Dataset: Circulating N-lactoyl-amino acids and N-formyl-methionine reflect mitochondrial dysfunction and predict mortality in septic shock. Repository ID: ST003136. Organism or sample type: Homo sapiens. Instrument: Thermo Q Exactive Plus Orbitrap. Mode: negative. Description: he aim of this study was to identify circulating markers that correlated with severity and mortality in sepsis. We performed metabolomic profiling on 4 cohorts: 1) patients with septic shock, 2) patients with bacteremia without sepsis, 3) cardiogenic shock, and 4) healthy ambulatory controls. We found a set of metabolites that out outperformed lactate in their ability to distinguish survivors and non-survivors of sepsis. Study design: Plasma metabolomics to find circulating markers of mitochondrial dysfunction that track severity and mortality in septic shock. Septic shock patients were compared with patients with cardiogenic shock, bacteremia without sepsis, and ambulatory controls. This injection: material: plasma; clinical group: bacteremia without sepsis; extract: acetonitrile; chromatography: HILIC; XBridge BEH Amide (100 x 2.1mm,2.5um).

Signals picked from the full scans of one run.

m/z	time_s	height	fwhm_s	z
246.981	276	5.4e4	17	-
339.110	276	4.4e4	7	-
259.013	276	3.9e4	5	-
606.329	276	3.3e4	5	-
263.013	276	3.0e4	17	-
102.020	277	5.0e5	10	-
369.134	277	3.6e5	10	-
171.041	277	3.6e5	5	-
82.030	277	3.0e5	10	-
147.030	277	2.6e5	8	1
302.661	277	1.8e5	7	2
100.041	277	1.6e5	11	-
307.084	277	1.2e5	20	-
113.036	277	1.2e5	14	-
211.002	277	1.0e5	6	-
341.125	277	7.8e4	6	-
211.098	277	6.6e4	5	-
132.030	277	5.5e4	10	-
365.169	277	5.4e4	6	-
127.051	277	5.4e4	13	-
303.669	277	5.4e4	6	-
113.061	277	5.2e4	16	-
148.038	277	4.8e4	7	-
195.078	277	4.7e4	6	-
155.046	277	4.1e4	34	-
371.149	277	3.7e4	5	-
306.088	277	3.4e4	14	-
173.057	279	1.8e5	11	-
147.066	279	1.6e5	6	-
157.026	279	1.3e5	6	-
400.245	279	1.2e5	5	-
332.145	279	1.1e5	7	-
244.032	279	1.1e5	5	-
265.123	279	1.1e5	5	-
334.128	279	7.7e4	5	-
286.079	279	7.5e4	5	-
142.996	279	5.1e4	8	-
118.952	279	4.6e4	10	-
296.099	279	4.1e4	8	-
144.976	279	3.9e4	5	-
